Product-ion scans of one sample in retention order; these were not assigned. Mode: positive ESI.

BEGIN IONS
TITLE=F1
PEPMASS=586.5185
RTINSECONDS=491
62.0271 26
123.0136 60
123.0535 33
131.0597 34
181.0580 29
233.2075 26
239.1125 27
261.2073 29
269.1201 32
282.2700 32
304.2514 999
305.1320 27
305.2542 215
308.2815 54
322.2648 102
326.2937 35
365.1040 44
439.2255 25
583.2848 37
584.2719 26
584.4979 28
END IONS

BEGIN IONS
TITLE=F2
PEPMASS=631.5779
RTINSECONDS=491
123.0157 83
137.0681 48
197.0596 53
223.0657 55
304.2532 999
305.2580 189
322.2654 281
326.2912 52
629.3275 52
629.5526 136
END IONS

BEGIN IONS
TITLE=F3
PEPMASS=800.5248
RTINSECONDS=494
86.0643 97
93.0397 38
146.9580 938
164.9680 55
184.0540 66
463.2137 62
595.4711 289
596.4763 166
597.4690 41
617.4529 999
618.4551 491
619.4567 123
639.4913 67
711.5568 41
741.4516 681
742.4514 338
743.4483 53
761.4106 67
796.6191 61
797.6126 44
798.6266 63
800.5256 894
END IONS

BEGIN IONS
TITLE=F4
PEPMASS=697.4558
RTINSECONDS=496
80.9157 275
82.9126 118
123.0156 42
135.0900 29
137.0307 31
156.0514 31
181.0582 38
197.0621 40
337.2581 39
427.2202 33
575.4971 109
576.5099 32
597.4838 208
598.4856 69
639.4957 999
640.4981 599
641.5016 98
694.4515 32
695.3817 39
END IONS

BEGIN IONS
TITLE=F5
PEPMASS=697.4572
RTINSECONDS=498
80.9159 238
82.9127 139
95.0560 37
120.9399 53
337.2589 57
575.5024 153
576.5199 43
597.4821 289
598.4977 43
636.5525 96
639.4944 999
640.4993 472
641.4988 101
695.3659 40
695.4571 65
END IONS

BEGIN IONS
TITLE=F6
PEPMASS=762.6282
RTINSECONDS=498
144.0766 16
162.0890 9
184.0556 7
236.1340 109
237.1387 8
480.3658 45
481.3620 11
482.3808 46
483.3818 19
498.3746 196
499.3770 72
500.3912 289
501.3943 92
502.4046 46
503.4091 13
639.4985 58
640.5036 19
672.5188 19
673.5367 7
759.5995 19
760.6089 15
762.6279 999
END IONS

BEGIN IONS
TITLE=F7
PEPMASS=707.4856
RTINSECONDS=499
90.9462 23
495.2649 62
551.3280 46
552.3300 22
607.3903 55
608.3952 31
636.5563 75
637.5569 42
639.4971 999
640.4991 468
641.5067 117
663.4519 47
664.4627 23
END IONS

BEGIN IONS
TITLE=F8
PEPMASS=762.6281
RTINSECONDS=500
144.0796 15
163.9873 10
236.1332 126
237.1384 12
480.3654 33
481.3643 17
482.3808 48
483.3815 18
498.3755 185
499.3783 49
500.3911 259
501.3957 71
502.4023 46
503.4108 10
636.5560 11
639.4984 58
640.5003 9
672.5295 41
673.5244 12
759.5970 26
760.6182 20
762.6279 999
END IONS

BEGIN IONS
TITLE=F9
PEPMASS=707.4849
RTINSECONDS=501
181.0650 31
303.2165 21
357.2304 28
359.2450 23
439.2005 49
495.2594 109
496.2627 39
551.3265 149
552.3323 43
607.3911 149
608.4003 59
636.5529 395
637.5555 214
638.5605 47
639.4961 999
640.4988 504
641.5002 93
642.5095 29
663.4566 117
664.4491 52
705.4877 29
END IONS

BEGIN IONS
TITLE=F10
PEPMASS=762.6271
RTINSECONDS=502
101.0399 15
144.0776 20
162.0888 18
236.1315 137
237.1367 19
480.3640 61
481.3707 25
482.3795 53
498.3770 200
499.3775 80
500.3917 328
501.3956 109
502.4075 50
636.5521 30
639.4948 52
640.5024 20
672.5274 39
673.5223 16
685.5616 15
759.5953 37
760.6019 20
762.6275 999
END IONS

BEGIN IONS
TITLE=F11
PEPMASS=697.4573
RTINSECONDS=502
80.9158 270
82.9117 66
95.0561 41
99.0900 33
132.9649 37
161.1151 36
263.2216 35
337.2665 35
357.1437 28
575.5025 92
576.4993 69
597.4841 274
598.4896 105
599.4982 33
636.5505 342
637.5621 200
639.4951 999
640.5013 467
641.5068 67
695.4651 54
695.6256 31
END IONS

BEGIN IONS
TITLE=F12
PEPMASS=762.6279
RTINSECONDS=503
101.0418 25
144.0768 13
184.0546 11
236.1335 127
480.3645 50
481.3735 10
482.3786 46
483.3831 22
484.3908 13
498.3745 206
499.3814 56
500.3912 278
501.3947 87
502.4057 38
503.4100 12
639.4981 74
640.4987 13
672.5272 35
673.5334 10
759.5961 35
760.6074 18
762.6273 999
END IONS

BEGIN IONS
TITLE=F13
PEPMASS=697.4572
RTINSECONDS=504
80.9157 315
82.9136 104
116.0408 38
123.0154 75
165.1404 38
201.1486 34
207.0850 36
221.0934 38
295.1408 37
337.2629 46
575.5067 135
597.4839 411
598.4954 148
599.4955 96
601.5212 52
636.5613 111
639.4957 999
640.5018 491
641.5021 86
642.5100 37
694.4619 42
695.4592 94
END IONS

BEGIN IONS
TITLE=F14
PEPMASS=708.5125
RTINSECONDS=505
383.1329 29
439.1981 144
440.2019 40
495.2626 828
496.2671 274
497.2640 36
551.3265 982
552.3306 371
553.3339 60
554.3322 21
607.3901 999
608.3947 471
609.4003 89
639.4951 195
640.5007 53
663.4543 871
664.4591 388
665.4608 87
666.4680 25
708.5157 28
END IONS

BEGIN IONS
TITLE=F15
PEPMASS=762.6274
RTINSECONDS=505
101.0411 197
144.0780 13
184.0551 12
236.1331 104
480.3633 40
481.3718 12
482.3786 57
483.3833 15
498.3747 196
499.3800 51
500.3918 260
501.3962 71
502.4037 44
639.4991 20
671.5217 16
672.5278 64
673.5284 16
685.5634 12
759.5970 66
760.4673 13
760.5988 19
762.6272 999
END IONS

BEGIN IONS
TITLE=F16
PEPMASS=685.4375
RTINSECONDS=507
685.4371 999
END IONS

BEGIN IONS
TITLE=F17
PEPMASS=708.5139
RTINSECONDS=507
439.1975 119
440.1974 32
495.2627 725
496.2667 235
497.2710 46
551.3268 999
552.3306 426
553.3319 75
607.3906 978
608.3946 475
609.3978 116
639.4919 22
663.4543 819
664.4577 393
665.4598 91
708.5140 29
END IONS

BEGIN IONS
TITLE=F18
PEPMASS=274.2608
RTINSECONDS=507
70.0329 39
88.0439 46
105.0408 39
106.0586 56
174.0536 28
179.0637 33
191.0684 35
192.0755 31
214.0774 29
230.1235 39
230.2303 74
256.2478 259
257.2578 29
274.2612 999
END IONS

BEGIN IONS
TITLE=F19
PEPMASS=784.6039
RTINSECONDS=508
105.0412 321
106.0433 75
122.0699 524
123.0671 74
124.0606 729
184.0530 999
185.0571 106
495.2616 132
496.2692 68
551.3317 199
552.3276 115
607.3906 204
608.3945 160
663.4531 189
664.4590 125
697.5391 772
698.5457 347
699.5523 133
700.5552 47
710.5698 128
782.4725 44
784.6066 648
END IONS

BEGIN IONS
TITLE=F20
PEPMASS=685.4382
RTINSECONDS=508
685.4379 999
END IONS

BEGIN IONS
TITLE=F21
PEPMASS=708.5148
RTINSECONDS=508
439.1979 123
440.2034 45
495.2630 711
496.2668 269
497.2701 44
551.3268 967
552.3299 370
553.3328 76
607.3910 999
608.3954 394
609.3959 76
663.4546 707
664.4594 395
665.4630 77
708.5078 21
END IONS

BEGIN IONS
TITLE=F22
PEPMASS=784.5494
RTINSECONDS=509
105.0409 503
118.0568 60
122.0695 662
123.0676 137
124.0606 933
125.0626 89
184.0529 999
185.0568 96
495.2659 171
496.2606 77
551.3270 286
552.3317 118
597.4872 79
607.3901 250
608.3954 134
663.4555 354
664.4578 207
665.4604 54
697.5411 672
698.5410 310
699.5529 210
710.5745 93
END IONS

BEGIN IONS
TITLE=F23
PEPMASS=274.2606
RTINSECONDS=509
70.0315 33
88.0445 60
102.0633 95
105.0388 65
106.0573 122
205.0591 31
230.1263 33
231.1078 31
254.2317 135
256.2487 144
257.2527 43
274.2595 999
END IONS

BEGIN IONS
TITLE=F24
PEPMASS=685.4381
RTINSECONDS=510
685.4376 999
END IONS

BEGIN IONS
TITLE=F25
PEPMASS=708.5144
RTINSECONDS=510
439.1992 133
440.2030 39
495.2630 827
496.2660 263
497.2675 36
551.3272 977
552.3309 364
553.3341 89
607.3906 999
608.3946 419
609.3973 90
663.4544 759
664.4581 418
665.4610 88
708.5114 21
END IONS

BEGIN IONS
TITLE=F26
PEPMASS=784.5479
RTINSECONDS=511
105.0410 523
106.0445 54
122.0697 698
123.0710 107
124.0604 999
125.0618 74
127.0963 49
184.0527 632
185.0550 56
495.2629 182
496.2644 95
551.3271 300
552.3306 127
607.3907 339
608.3946 237
663.4570 259
664.4583 200
665.4641 83
697.5405 309
698.5432 144
699.5535 90
710.5693 61
END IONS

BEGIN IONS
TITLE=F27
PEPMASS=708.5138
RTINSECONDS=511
439.1982 174
440.2026 45
495.2625 915
496.2661 308
497.2698 54
551.3273 999
552.3301 376
553.3344 79
607.3904 934
608.3937 448
609.3963 87
663.4544 703
664.4587 377
665.4603 83
END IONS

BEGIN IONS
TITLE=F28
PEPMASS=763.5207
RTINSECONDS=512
101.0415 999
102.0443 30
102.0989 64
104.0423 30
104.0779 68
144.0780 20
163.9842 24
236.1329 152
480.3616 26
482.3785 50
495.2656 23
498.3744 196
499.3802 59
500.3898 326
501.3962 87
502.4044 70
607.3866 26
760.6018 26
END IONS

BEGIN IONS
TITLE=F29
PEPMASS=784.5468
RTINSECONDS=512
105.0411 576
106.0455 58
118.0606 96
122.0699 671
123.0675 105
124.0603 999
184.0527 983
185.0539 100
495.2658 198
496.2648 65
551.3283 239
552.3300 123
597.4797 56
607.3891 333
608.3938 204
663.4571 209
664.4550 92
697.5396 702
698.5405 273
699.5508 152
710.5712 124
711.5768 58
END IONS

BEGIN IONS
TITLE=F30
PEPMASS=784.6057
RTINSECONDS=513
105.0415 356
122.0694 431
123.0701 85
124.0604 596
184.0533 999
185.0543 99
417.2841 50
495.2637 85
551.3264 180
552.3259 93
607.3904 195
608.3931 63
663.4550 107
664.4612 59
697.5389 862
698.5447 402
699.5537 164
700.5547 57
710.5724 131
711.5766 111
782.4586 54
784.6077 606
END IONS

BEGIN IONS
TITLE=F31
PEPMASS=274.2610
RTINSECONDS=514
88.0444 107
102.0622 46
106.0578 84
117.0430 34
191.0615 39
203.0628 35
230.2335 35
254.2323 38
256.2500 200
274.2598 999
END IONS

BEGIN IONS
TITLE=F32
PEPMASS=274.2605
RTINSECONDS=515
88.0454 139
102.0660 35
105.0407 60
106.0515 48
117.0406 55
191.0681 43
204.0418 39
212.2212 90
215.0726 39
230.1219 50
230.2280 35
233.1149 52
254.2341 53
256.2467 200
257.2556 76
274.2596 999
END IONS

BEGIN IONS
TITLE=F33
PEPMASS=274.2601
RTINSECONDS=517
70.0312 42
88.0440 69
102.0638 55
106.0578 97
117.0417 44
148.0621 33
176.0515 31
184.9578 32
191.0662 33
203.0686 33
205.0558 38
230.2319 46
254.2313 54
256.2482 149
257.2562 27
274.2601 999
END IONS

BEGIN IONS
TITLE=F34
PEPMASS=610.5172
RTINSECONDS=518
94.0346 10
133.0778 11
181.0613 12
193.0636 10
234.2041 12
248.2230 43
262.2374 68
263.2425 20
280.2540 16
282.2646 24
299.2988 13
303.2157 11
306.2676 24
307.2509 10
308.2774 11
310.3004 18
311.2979 11
325.1538 11
328.2504 38
565.5661 18
572.5315 13
610.5151 999
END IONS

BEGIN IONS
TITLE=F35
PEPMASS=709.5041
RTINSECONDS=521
325.1983 21
439.1990 47
495.2604 308
496.2588 81
551.3267 341
552.3289 146
553.3439 42
597.4866 22
607.3910 286
608.3952 149
609.3921 33
641.5118 999
642.5148 570
643.5170 130
650.5726 93
651.5692 27
663.4507 232
664.4570 130
665.4552 20
706.1420 23
706.4904 21
END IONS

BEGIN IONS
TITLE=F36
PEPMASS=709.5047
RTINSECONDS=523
90.9456 28
439.1948 28
495.2620 133
496.2649 59
551.3262 173
552.3286 64
553.3262 26
607.3923 210
608.3997 45
641.5111 999
642.5149 413
643.5187 102
644.5234 24
650.5684 115
651.5735 54
663.4575 114
664.4639 43
665.4577 27
706.4888 23
END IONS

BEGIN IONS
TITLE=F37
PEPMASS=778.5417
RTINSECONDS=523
162.0278 21
184.0527 999
185.0539 37
498.3721 24
514.4086 28
641.5106 225
642.5171 97
643.5225 26
650.5717 40
776.6426 158
778.5407 54
END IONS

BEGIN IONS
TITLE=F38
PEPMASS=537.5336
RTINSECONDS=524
281.2820 157
282.2666 999
283.2692 174
284.2733 38
299.2939 234
300.2969 42
END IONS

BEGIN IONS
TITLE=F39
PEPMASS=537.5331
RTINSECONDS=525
193.0631 21
256.2448 33
281.2839 176
282.2661 999
283.2683 225
284.2752 34
293.1627 21
299.2930 198
300.2946 63
537.5331 25
END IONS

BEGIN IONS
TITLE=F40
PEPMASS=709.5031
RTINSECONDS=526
90.9464 32
495.2638 77
496.2700 33
551.3264 113
552.3268 25
607.3944 99
608.3962 31
641.5128 999
642.5163 511
643.5177 90
663.4529 71
664.4584 47
707.4816 21
END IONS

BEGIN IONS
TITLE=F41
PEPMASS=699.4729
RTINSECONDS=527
80.9162 547
82.9119 113
123.0148 94
153.0261 56
237.0972 64
250.2350 67
576.5084 66
598.4810 71
599.4940 91
641.5116 999
642.5132 517
643.5238 73
697.3672 65
697.4476 68
697.6522 160
END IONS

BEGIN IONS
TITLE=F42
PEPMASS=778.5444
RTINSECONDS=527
184.0525 999
185.0564 78
498.3705 25
514.4070 38
641.5112 239
642.5162 92
643.5176 31
776.6418 146
778.5422 76
END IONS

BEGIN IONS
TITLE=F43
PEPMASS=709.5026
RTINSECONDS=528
90.9464 29
249.0996 20
439.2001 53
495.2620 266
496.2640 61
551.3238 260
552.3290 72
553.3385 20
607.3901 262
608.3915 68
641.5128 999
642.5154 533
643.5156 120
644.5190 22
663.4500 94
664.4633 74
706.1506 24
706.4814 23
706.8192 28
END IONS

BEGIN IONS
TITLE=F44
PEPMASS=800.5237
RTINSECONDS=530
146.9583 994
147.9626 69
178.9706 213
184.0512 124
184.9603 179
439.2203 74
463.2166 93
595.4767 245
596.4743 198
617.4557 932
618.4565 548
619.4523 124
711.5502 234
712.5425 67
741.4462 577
742.4496 282
743.4656 83
761.4175 71
797.5254 70
797.7449 75
798.6338 172
800.5266 999
END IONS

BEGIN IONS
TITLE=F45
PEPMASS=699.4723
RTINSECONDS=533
80.9164 182
82.9127 99
195.0753 48
293.1199 42
439.1907 51
576.5061 81
598.4815 86
641.5136 999
642.5133 278
643.5200 50
696.4551 62
697.4312 64
697.6442 199
END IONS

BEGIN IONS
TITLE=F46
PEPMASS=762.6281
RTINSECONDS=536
101.0422 36
162.0906 11
236.1321 113
237.1394 18
480.3636 54
481.3656 23
482.3789 64
483.3800 18
484.3873 11
498.3760 226
499.3790 70
500.3930 364
501.3940 102
502.4025 43
619.4717 15
672.5247 68
673.5337 37
685.5612 16
686.5580 11
759.5984 43
760.6091 51
762.6274 999
END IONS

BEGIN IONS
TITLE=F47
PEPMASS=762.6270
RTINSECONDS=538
101.0421 46
144.0763 16
162.0899 16
163.9851 15
236.1330 162
480.3672 33
481.3697 15
482.3813 48
483.3851 19
498.3762 238
499.3810 91
500.3908 315
501.3934 107
502.4029 53
503.4074 22
672.5262 72
673.5344 42
674.5359 19
685.5474 11
759.5970 46
760.6118 47
762.6273 999
END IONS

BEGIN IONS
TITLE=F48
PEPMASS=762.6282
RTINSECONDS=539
101.0424 16
144.0790 12
163.9854 18
236.1332 146
237.1362 30
480.3661 44
481.3656 15
482.3805 55
483.3876 14
498.3746 192
499.3775 66
500.3914 275
501.3935 108
502.4026 62
503.4120 18
671.5184 17
672.5252 53
673.5409 40
706.6259 11
759.5940 40
760.6095 58
762.6270 999
END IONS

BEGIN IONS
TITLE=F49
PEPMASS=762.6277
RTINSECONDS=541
101.0422 31
144.0778 16
163.9870 23
236.1333 115
237.1356 17
480.3636 47
481.3696 20
482.3800 63
498.3757 217
499.3780 74
500.3911 337
501.3947 102
502.4055 63
619.4604 18
671.5238 15
672.5269 57
673.5367 38
685.5656 13
759.5959 43
760.4944 14
760.6085 60
762.6262 999
END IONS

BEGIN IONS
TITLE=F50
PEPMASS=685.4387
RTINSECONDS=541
80.9158 19
121.0366 22
176.0444 42
252.2497 26
264.2565 19
265.0873 21
281.0779 21
282.2634 82
283.2870 22
300.2776 29
327.3260 27
365.0994 30
517.9855 21
555.2963 19
629.5064 23
666.6323 39
667.6390 50
683.4351 51
683.6530 36
685.4363 999
END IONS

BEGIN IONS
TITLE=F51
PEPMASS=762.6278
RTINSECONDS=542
101.0426 17
144.0782 30
162.0893 15
163.9847 21
236.1328 156
237.1405 18
480.3637 59
481.3733 15
482.3796 54
498.3757 204
499.3811 67
500.3902 336
501.3953 92
502.4037 64
619.4745 24
671.5215 18
672.5281 66
673.5328 44
759.6032 39
760.4939 28
760.6046 48
762.6271 999
END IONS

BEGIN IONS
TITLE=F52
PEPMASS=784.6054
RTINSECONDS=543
124.0595 38
124.9731 36
176.0419 22
184.0526 999
185.0560 68
415.2745 30
417.2916 27
597.4942 35
697.5403 506
698.5422 256
699.5512 172
700.5570 45
710.5659 92
711.5721 46
712.5838 35
739.4257 30
782.4727 39
782.5845 26
784.6061 358
END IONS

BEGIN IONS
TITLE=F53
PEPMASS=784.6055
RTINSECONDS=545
176.0464 21
184.0528 999
185.0549 75
186.0574 35
417.2883 20
597.4816 21
697.5395 407
698.5405 186
699.5523 149
700.5513 22
710.5711 44
711.5729 25
739.4262 30
782.4734 42
784.6078 318
END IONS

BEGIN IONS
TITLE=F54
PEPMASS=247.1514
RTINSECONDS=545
124.0601 999
148.0617 173
165.0860 57
176.0486 53
END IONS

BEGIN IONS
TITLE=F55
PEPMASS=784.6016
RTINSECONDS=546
184.0527 999
185.0556 82
186.0557 27
415.2782 32
417.2877 24
597.4872 77
697.5414 331
698.5445 138
699.5502 86
700.5638 34
710.5725 44
782.4767 37
784.6091 257
END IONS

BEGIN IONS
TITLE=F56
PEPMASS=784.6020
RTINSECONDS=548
184.0526 999
185.0557 72
186.0605 34
207.9785 47
597.4854 93
598.4882 35
697.5403 253
698.5463 109
699.5565 75
710.5768 39
711.5718 21
782.4749 35
784.6053 238
END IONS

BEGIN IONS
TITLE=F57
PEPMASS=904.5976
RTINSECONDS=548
188.0712 57
220.0197 88
265.2381 33
268.0435 47
286.0551 57
304.0658 61
599.5035 34
601.5175 999
602.5213 414
603.5305 211
604.5383 55
820.5493 48
821.5557 30
868.5742 34
904.5858 32
END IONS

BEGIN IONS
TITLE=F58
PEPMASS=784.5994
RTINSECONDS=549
184.0526 999
185.0557 78
207.9805 52
597.4858 122
598.4876 72
697.5395 187
698.5452 90
699.5581 50
710.5692 28
782.4816 44
784.6029 186
END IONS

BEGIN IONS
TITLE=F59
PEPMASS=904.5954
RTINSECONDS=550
109.0720 20
152.0462 24
188.0714 72
220.0194 97
263.2206 21
265.2381 36
268.0436 29
286.0543 46
304.0662 47
599.5050 53
601.5188 999
602.5223 426
603.5306 225
604.5347 64
605.5423 22
820.5545 57
821.5557 31
868.5726 24
886.5840 21
904.5927 34
END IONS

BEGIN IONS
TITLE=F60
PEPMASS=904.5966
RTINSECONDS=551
95.0573 25
152.0480 33
188.0726 64
206.0815 25
220.0188 103
250.0360 22
263.2245 27
265.2374 42
268.0438 30
286.0562 42
304.0666 53
599.5036 71
600.5114 28
601.5193 999
602.5222 402
603.5332 252
604.5356 94
820.5554 57
821.5566 22
822.5657 20
868.5933 21
904.5977 21
END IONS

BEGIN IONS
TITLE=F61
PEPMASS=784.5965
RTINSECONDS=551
184.0528 999
185.0565 99
186.0569 30
207.9796 94
263.2210 23
575.5025 24
597.4870 292
598.4907 149
599.4959 34
697.5390 128
698.5435 58
699.5472 29
710.5701 23
782.4819 42
784.6026 144
END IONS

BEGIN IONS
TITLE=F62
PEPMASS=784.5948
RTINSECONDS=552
184.0529 999
185.0565 82
186.0583 25
207.9801 117
263.2211 21
337.2625 23
575.4996 22
597.4861 298
598.4908 155
599.4933 35
697.5401 96
698.5438 51
699.5567 28
782.4851 42
784.6025 95
END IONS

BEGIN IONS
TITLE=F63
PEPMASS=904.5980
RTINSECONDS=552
152.0471 31
188.0719 69
206.0835 26
220.0194 117
250.0310 31
263.2234 39
265.2403 41
268.0416 41
286.0569 42
304.0672 67
599.5043 121
600.5082 59
601.5184 999
602.5228 435
603.5320 434
604.5388 145
605.5409 25
820.5522 59
821.5549 25
822.5701 24
868.5784 23
904.5941 33
END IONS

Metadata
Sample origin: Amanita pachycolea
Instrument: impact HD
Run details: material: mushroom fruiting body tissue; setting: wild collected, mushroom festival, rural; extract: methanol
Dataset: Mount Pisgah Mushrooms 2019 Samples
Tags: Mushrooms, Mount Pisgah
